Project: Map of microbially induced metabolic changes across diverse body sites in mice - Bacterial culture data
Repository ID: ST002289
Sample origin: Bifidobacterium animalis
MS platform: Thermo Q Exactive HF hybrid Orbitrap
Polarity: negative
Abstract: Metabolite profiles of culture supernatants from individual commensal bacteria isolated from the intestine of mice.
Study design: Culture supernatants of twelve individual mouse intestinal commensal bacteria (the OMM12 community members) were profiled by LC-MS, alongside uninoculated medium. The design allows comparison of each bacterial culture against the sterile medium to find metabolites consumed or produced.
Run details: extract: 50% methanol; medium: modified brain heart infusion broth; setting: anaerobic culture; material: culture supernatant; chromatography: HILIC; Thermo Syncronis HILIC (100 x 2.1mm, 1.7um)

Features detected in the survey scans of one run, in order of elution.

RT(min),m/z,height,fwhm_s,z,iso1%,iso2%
8.00,344.181,5.2e4,3,-,-,-
8.00,314.132,3.7e4,2,-,-,-
8.00,400.168,2.3e4,3,-,-,-
8.00,322.139,2.2e4,3,-,-,-
8.01,672.234,1.9e4,4,-,-,-
8.03,358.158,6.2e4,5,1,12,-
8.03,230.063,3.4e4,5,-,-,-
8.03,284.160,2.7e4,4,-,-,-
8.03,254.025,2.1e4,4,-,-,-
8.03,219.123,2.1e4,5,-,-,-
8.03,386.119,2.0e4,3,-,-,-
8.03,515.207,1.8e4,3,-,-,-
8.03,352.147,1.8e4,3,-,-,-
8.03,158.043,1.7e4,4,-,-,-
8.03,72.009,1.5e4,4,-,-,-
8.03,202.011,1.5e4,5,-,-,-
8.04,230.113,9.9e4,4,-,-,-
8.04,341.107,8.5e4,4,1,16,-
8.04,343.197,7.5e4,3,-,-,-
8.04,559.233,7.2e4,4,-,-,-
8.04,385.207,6.3e4,6,1,19,-
8.04,290.113,4.2e4,3,1,20,-
8.04,357.213,3.6e4,3,1,21,-
8.04,315.166,3.4e4,4,1,16,-
8.04,193.072,3.4e4,4,-,-,-
8.04,523.087,2.4e4,4,-,-,-
8.04,156.027,2.4e4,4,-,-,-
8.04,229.079,2.2e4,3,-,-,-
8.04,331.139,1.6e4,2,-,-,-
8.04,292.139,1.6e4,41,-,-,-
8.04,528.152,1.5e4,3,-,-,-
8.04,342.140,1.4e4,3,-,-,-
8.04,469.019,1.3e4,4,-,-,-
8.04,217.178,1.1e4,5,-,-,-
8.04,233.969,1.1e4,4,-,-,-
8.05,302.171,9.7e4,3,-,-,-
8.05,327.116,8.4e4,5,1,14,-
8.05,223.083,7.7e4,4,1,9,-
8.05,377.084,7.2e4,4,1,13,34
8.05,397.218,7.1e4,3,-,-,-
8.05,431.138,6.9e4,4,1,14,-
8.05,271.090,6.0e4,3,-,-,-
8.05,430.154,5.5e4,4,-,-,-
8.05,718.373,5.2e4,3,1,24,-
8.05,630.296,5.1e4,3,-,-,-
8.05,545.217,4.5e4,3,-,-,-
8.05,400.090,3.1e4,4,-,-,-
8.05,471.073,2.4e4,4,-,-,-
8.05,341.181,2.3e4,7,1,19,-
8.05,290.087,2.0e4,11,-,-,-
8.05,601.243,1.5e4,2,-,-,-
8.05,349.100,1.5e4,3,-,-,-
8.05,522.291,1.4e4,4,1,24,-
8.05,344.142,1.3e4,4,-,-,-
8.06,265.093,2.7e4,4,-,-,-
8.06,484.275,2.1e4,10,-,-,-
8.06,401.202,1.7e4,7,-,-,-
8.06,476.150,1.3e4,4,-,-,-
8.06,286.077,1.3e4,26,-,-,-
8.06,459.244,1.2e4,6,-,-,-
8.06,393.186,1.2e4,6,-,-,-
8.07,292.129,1.1e5,3,-,-,-
8.07,262.085,9.5e4,3,-,-,-
8.07,472.239,6.5e4,3,-,-,-
8.07,278.113,5.4e4,3,-,-,-
8.07,227.103,4.7e4,4,-,-,-
8.07,548.245,3.5e4,3,-,-,-
8.07,218.115,1.8e4,5,-,-,-
8.09,250.093,8.8e4,6,1,10,-
8.09,440.249,8.3e4,4,1,21,-
8.09,360.176,3.4e4,4,-,-,-
8.09,403.197,2.8e4,2,-,-,-
8.09,303.062,2.7e4,3,-,-,-
8.09,427.218,1.6e4,5,-,-,-
8.09,350.134,1.4e4,4,-,-,-
8.09,672.333,1.3e4,13,1,42,-
8.09,208.082,1.2e4,5,-,-,-
8.09,364.148,1.2e4,3,-,-,-
8.10,267.095,8.5e4,3,1,10,-
8.10,439.218,3.2e4,5,1,16,-
8.10,454.265,3.1e4,4,1,20,-
8.10,386.153,2.7e4,4,-,-,-
8.10,253.079,2.2e4,3,-,-,-
8.10,417.234,1.7e4,4,-,-,-
8.10,335.082,1.3e4,3,-,-,-
8.10,327.166,1.1e4,3,-,-,-
8.11,264.109,9.6e4,4,-,-,-
8.11,241.079,6.9e4,3,-,-,-
8.11,356.142,1.4e4,5,-,-,-
8.11,688.326,1.1e4,3,-,-,-
8.12,447.190,6.6e4,3,-,-,-
8.12,349.160,2.9e4,9,1,20,-
8.12,473.223,2.6e4,5,1,18,32
8.12,320.127,1.5e4,4,-,-,-
8.12,305.074,1.2e4,4,-,-,-
8.14,293.113,7.8e4,3,1,11,-
8.14,277.085,7.3e4,3,-,-,-
8.14,435.198,5.9e4,2,-,-,-
8.14,332.099,5.6e4,12,1,10,-
8.14,198.049,5.2e4,3,-,-,-
8.14,174.076,5.2e4,3,-,-,-
8.14,360.187,4.8e4,2,-,-,-
8.14,406.192,3.7e4,2,-,-,-
8.14,146.923,2.9e4,65,-,-,-
8.14,574.253,2.0e4,4,-,-,-
8.14,364.161,2.0e4,4,-,-,-
8.14,308.124,1.7e4,4,-,-,-
8.14,245.126,1.5e4,4,-,-,-
8.14,526.213,1.4e4,3,-,-,-
8.14,403.218,1.3e4,8,-,-,-
8.14,302.098,1.3e4,5,-,-,-
8.15,312.116,1.1e5,4,1,13,-
8.15,326.132,8.4e4,5,1,13,-
8.15,505.195,4.0e4,3,-,-,-
8.15,279.097,3.8e4,3,-,-,-
8.15,242.125,2.4e4,4,-,-,-
8.15,386.203,2.3e4,3,-,-,-
8.15,275.069,2.0e4,3,-,-,-
8.15,306.111,1.8e4,5,-,-,-
8.15,191.049,1.7e4,3,-,-,-
8.15,431.213,1.2e4,5,-,-,-
8.15,259.142,1.1e4,4,-,-,-
8.16,187.108,8.8e4,5,-,-,-
8.16,346.160,8.0e4,3,-,-,-
8.16,309.108,4.8e4,3,-,-,-
8.16,373.171,3.7e4,3,-,-,-
8.16,342.127,1.4e4,6,-,-,-
8.17,329.181,9.4e4,4,1,13,-
8.17,640.328,7.2e4,4,1,29,-
8.17,360.176,4.9e4,3,-,-,-
8.17,348.122,2.8e4,5,-,-,-
8.17,477.281,1.2e4,4,-,-,-
8.17,385.135,1.2e4,3,-,-,-
8.17,300.191,1.1e4,4,-,-,-
8.17,142.981,1.1e4,30,-,-,-
8.19,267.097,8.6e4,4,1,11,-
8.19,388.171,7.7e4,3,-,-,-
8.19,258.069,7.0e4,3,-,-,-
8.19,216.048,6.0e4,3,-,-,-
8.19,144.027,2.7e4,3,-,-,-
8.19,421.181,2.2e4,4,-,-,-
8.19,84.009,2.1e4,19,-,-,-
8.19,240.009,1.8e4,3,-,-,-
8.19,72.009,1.5e4,3,-,-,-
8.19,457.228,1.3e4,7,-,-,-
8.20,114.019,6.5e4,4,-,-,-
8.20,230.113,5.2e4,3,-,-,-
8.20,102.956,4.3e4,3,-,-,-
8.20,187.071,4.1e4,4,-,-,-
8.20,277.121,2.7e4,5,-,-,-
8.20,359.192,2.2e4,4,-,-,-
8.20,182.896,2.0e4,10,-,-,-
8.20,470.260,1.6e4,4,-,-,-
8.20,445.228,1.2e4,19,-,-,-
8.20,95.025,1.2e4,4,-,-,-
8.20,104.953,1.1e4,4,-,-,-
8.21,256.129,8.0e4,3,-,-,-
8.21,355.197,6.8e4,3,1,13,-
8.21,145.061,6.1e4,5,-,-,-
8.21,560.237,6.1e4,3,1,26,-
8.21,575.336,4.5e4,3,-,-,-
8.21,375.187,3.0e4,5,1,16,-
8.21,196.072,1.8e4,3,-,-,-
8.21,273.108,1.6e4,3,-,-,-
8.21,704.305,1.2e4,5,-,-,-
8.21,318.108,1.2e4,4,-,-,-
8.21,372.137,1.2e4,3,-,-,-
8.21,343.124,1.1e4,3,-,-,-
8.23,271.090,9.5e4,3,-,-,-
8.23,374.155,7.3e4,4,-,-,-
8.23,594.250,3.4e4,3,1,23,-
8.23,379.170,2.3e4,6,-,-,-
8.23,182.056,1.9e4,3,-,-,-
8.23,337.150,1.3e4,4,-,-,-
8.24,387.113,4.5e4,4,-,-,-
8.24,412.218,3.9e4,7,1,19,-
8.24,262.085,1.7e4,5,-,-,-
8.24,486.255,1.1e4,3,-,-,-
8.25,302.134,9.4e4,5,1,10,-
8.25,388.171,4.4e4,2,-,-,-
8.25,294.108,2.7e4,2,-,-,-
8.25,502.773,2.2e4,3,-,-,-
8.25,498.255,1.9e4,3,-,-,-
8.25,372.187,1.8e4,4,-,-,-
8.25,740.321,1.7e4,4,1,29,-
8.25,435.186,1.6e4,7,1,23,-
8.25,642.321,1.5e4,4,-,-,-
8.25,419.213,1.1e4,5,-,-,-
8.25,251.077,1.1e4,5,-,-,-
8.26,318.165,7.8e4,2,-,-,-
8.26,277.085,2.5e4,3,-,-,-
8.26,477.281,2.4e4,5,1,21,-
8.26,61.988,1.9e4,11,-,-,-
8.26,677.237,1.3e4,3,-,-,-
8.26,347.164,1.1e4,6,-,-,-
8.28,132.867,8.9e4,5,-,-,-
8.28,323.027,6.1e4,5,-,-,-
8.28,332.145,5.6e4,6,-,-,-
8.28,134.864,5.1e4,5,-,-,-
8.28,328.111,5.0e4,3,-,-,-
